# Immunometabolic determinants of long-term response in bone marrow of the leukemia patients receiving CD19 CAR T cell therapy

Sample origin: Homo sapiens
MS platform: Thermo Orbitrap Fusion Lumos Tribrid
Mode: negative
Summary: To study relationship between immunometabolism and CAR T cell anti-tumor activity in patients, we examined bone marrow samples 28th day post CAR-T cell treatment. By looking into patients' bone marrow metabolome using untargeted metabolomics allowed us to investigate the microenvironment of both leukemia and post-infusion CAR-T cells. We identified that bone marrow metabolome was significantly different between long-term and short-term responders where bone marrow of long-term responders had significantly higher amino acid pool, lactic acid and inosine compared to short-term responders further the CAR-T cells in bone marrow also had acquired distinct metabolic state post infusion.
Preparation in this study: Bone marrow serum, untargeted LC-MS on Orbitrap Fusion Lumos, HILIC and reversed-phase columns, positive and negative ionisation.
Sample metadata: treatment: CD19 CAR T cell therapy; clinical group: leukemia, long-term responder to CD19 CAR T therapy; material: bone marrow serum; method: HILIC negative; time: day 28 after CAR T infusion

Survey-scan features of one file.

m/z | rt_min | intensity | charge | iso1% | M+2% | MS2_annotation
301.1058 | 3.76 | 2.8e6 | 1 | 16 | - | C15H18NaO5-
93.0348 | 3.78 | 2.9e6 | - | - | - | C6H5O-
89.0244 | 3.80 | 2.9e6 | - | - | - | C3H5O3-
122.0840 | 3.94 | 2.8e6 | 1 | 6 | - |
112.0516 | 3.95 | 2.9e6 | - | - | - |
87.0087 | 3.98 | 4.1e6 | - | - | - | C3H3O3-
117.0556 | 4.04 | 1.2e7 | 1 | 6 | - |
112.9858 | 4.07 | 1.0e7 | - | - | - |
325.1844 | 4.11 | 3.1e6 | - | - | - |
339.2000 | 4.11 | 1.6e6 | - | - | - |
89.0246 | 4.13 | 2.5e6 | - | - | - | C3H5O3-
112.9858 | 4.14 | 1.1e7 | - | - | - |
311.1687 | 4.16 | 3.8e6 | - | - | - | C17H27O3S-
243.0622 | 4.24 | 1.8e7 | 1 | 10 | 1 | C9H11N2O6-
112.9856 | 4.24 | 1.2e7 | - | - | - |
306.0580 | 4.29 | 1.8e6 | 1 | 10 | - | C9H12N3O9-
112.0516 | 4.30 | 1.4e7 | 1 | 5 | - |
112.9858 | 4.30 | 1.1e7 | - | - | - |
331.0784 | 4.30 | 6.2e6 | 1 | 13 | 2 |
245.0778 | 4.30 | 3.6e6 | 1 | 10 | - |
279.0377 | 4.30 | 2.8e6 | 1 | 9 | - |
112.9858 | 4.35 | 1.1e7 | - | - | - |
116.9287 | 4.39 | 6.9e6 | - | - | - |
112.9858 | 4.46 | 1.1e7 | - | - | - |
135.0312 | 4.47 | 1.1e7 | 1 | 6 | 1 | C5H3N4O-
116.9285 | 4.48 | 7.0e6 | - | - | - |
112.9856 | 4.65 | 1.1e7 | - | - | - |
87.0087 | 4.75 | 2.9e7 | 1 | 0 | - | C3H3O3-
582.3421 | 4.75 | 1.7e6 | 1 | 31 | 7 |
197.0068 | 4.75 | 1.6e6 | 1 | 8 | - |
112.9856 | 4.92 | 1.0e7 | - | - | - |
112.9856 | 5.00 | 9.7e6 | - | - | - |
141.0169 | 5.00 | 2.0e6 | - | - | - | C4H6NaO4-
426.0551 | 5.06 | 3.6e6 | - | - | - |
498.2900 | 5.06 | 1.9e6 | 1 | 28 | - |
73.0294 | 5.15 | 1.7e6 | - | - | - |
580.3624 | 5.17 | 2.2e6 | 1 | 29 | - | C28H55NO9P-
578.3471 | 5.21 | 2.7e6 | 1 | 29 | - |
480.3099 | 5.22 | 3.2e6 | 1 | 26 | 5 | C23H47NO7P-
554.3465 | 5.23 | 1.0e7 | 1 | 29 | 5 | C26H53NO9P-
425.1822 | 5.23 | 1.7e6 | 1 | 22 | 4 |
467.1537 | 5.26 | 2.5e6 | - | - | - | C20H26F3O9-
353.1606 | 5.28 | 6.4e7 | 1 | 20 | 3 | C18H25O7-
311.1402 | 5.28 | 8.2e6 | 1 | 19 | 2 | C18H19N2O3-
177.1285 | 5.29 | 2.0e6 | 1 | 13 | - |
761.5819 | 5.30 | 1.6e6 | 1 | 44 | 11 |
112.9857 | 5.34 | 7.3e6 | - | - | - |
112.9856 | 5.36 | 8.2e6 | - | - | - |
116.9285 | 5.36 | 2.0e6 | - | - | - |
112.9856 | 5.40 | 8.5e6 | - | - | - |
163.0612 | 5.41 | 2.1e6 | 1 | 6 | - | C6H11O5-
223.0823 | 5.42 | 9.7e6 | 1 | 9 | 2 | C8H15O7-
369.1555 | 5.43 | 1.7e6 | 1 | 18 | - | C18H25O8-
277.1557 | 5.43 | 2.1e6 | 1 | 16 | 2 |
602.3473 | 5.45 | 1.8e6 | 1 | 35 | - |
582.3775 | 5.46 | 7.7e6 | 1 | 29 | 6 |
508.3409 | 5.46 | 2.0e6 | 1 | 28 | 6 |
580.3619 | 5.47 | 1.1e7 | 1 | 31 | - | C28H55NO9P-
506.3252 | 5.47 | 2.8e6 | 1 | 29 | - |
103.0401 | 5.48 | 1.2e7 | 1 | 0 | - | C4H7O3-
578.3467 | 5.49 | 1.4e7 | 1 | 29 | - |
504.3100 | 5.49 | 3.7e6 | 1 | 29 | - | C25H47NO7P-
554.3464 | 5.51 | 4.9e7 | 1 | 28 | 6 | C26H53NO9P-
480.3098 | 5.51 | 1.6e7 | 1 | 24 | 4 |
112.9856 | 5.51 | 8.3e6 | - | - | - |
109.0407 | 5.51 | 2.6e6 | 1 | 7 | - | C5H5N2O-
552.3314 | 5.52 | 3.3e6 | 1 | 26 | - |
478.2943 | 5.52 | 1.5e6 | 1 | 27 | - | LPE 18:1, C23H46NO7P [M-H]-
526.3154 | 5.55 | 2.2e6 | 1 | 24 | 3 |
109.0407 | 5.55 | 2.0e6 | - | - | - | C5H5N2O-
151.0261 | 5.56 | 9.4e6 | 1 | 6 | 1 |
524.2786 | 5.56 | 2.2e6 | 1 | 29 | - | LPE 22:6, C27H44NO7P [M-H]-
116.9285 | 5.57 | 2.5e6 | - | - | - |
500.2787 | 5.57 | 2.1e6 | 1 | 26 | - |
478.2940 | 5.59 | 3.7e6 | 1 | 25 | - | LPE 18:1, C23H46NO7P [M-H]-
476.2785 | 5.61 | 4.3e6 | 1 | 25 | - | LPE 18:2, C23H44NO7P [M-H]-
116.9285 | 5.61 | 2.6e6 | - | - | - |
89.0244 | 5.61 | 2.1e6 | - | - | - | C3H5O3-
452.2787 | 5.62 | 2.9e6 | 1 | 22 | 3 | LPE 16:0, C21H44NO7P [M-H]-
441.1769 | 5.63 | 1.8e6 | 1 | 23 | - |
112.9858 | 5.63 | 6.3e6 | - | - | - |
103.0400 | 5.66 | 4.4e7 | 1 | 0 | 1 | C4H7O3-
229.0693 | 5.66 | 1.7e6 | 1 | 9 | - |
104.0433 | 5.67 | 2.1e6 | 1 | 2 | - |
271.9993 | 5.67 | 2.0e6 | 1 | 12 | 3 |
103.0402 | 5.68 | 4.4e7 | 1 | 0 | 1 | C4H7O3-
369.1555 | 5.68 | 1.2e7 | 1 | 20 | 3 | C18H25O8-
254.6229 | 5.71 | 6.8e6 | 2 | 29 | - |
510.2534 | 5.71 | 2.7e6 | 1 | 28 | - | C26H40NO7S-
89.0246 | 5.72 | 1.9e6 | - | - | - | C3H5O3-
116.9286 | 5.75 | 2.9e6 | - | - | - |
116.9285 | 5.77 | 3.0e6 | - | - | - |
255.6308 | 5.77 | 2.1e6 | 2 | 30 | - |
507.2237 | 5.78 | 2.0e6 | 1 | 26 | - | C26H35O10-
369.1555 | 5.80 | 6.5e6 | 1 | 19 | 3 | C18H25O8-
89.0244 | 5.81 | 2.5e6 | - | - | - | C3H5O3-
103.0400 | 5.82 | 2.2e7 | 1 | 5 | - | C4H7O3-
448.3070 | 5.83 | 2.1e7 | 1 | 29 | 5 |
89.0245 | 5.86 | 2.1e6 | - | - | - | C3H5O3-
116.9285 | 5.87 | 3.2e6 | - | - | - |
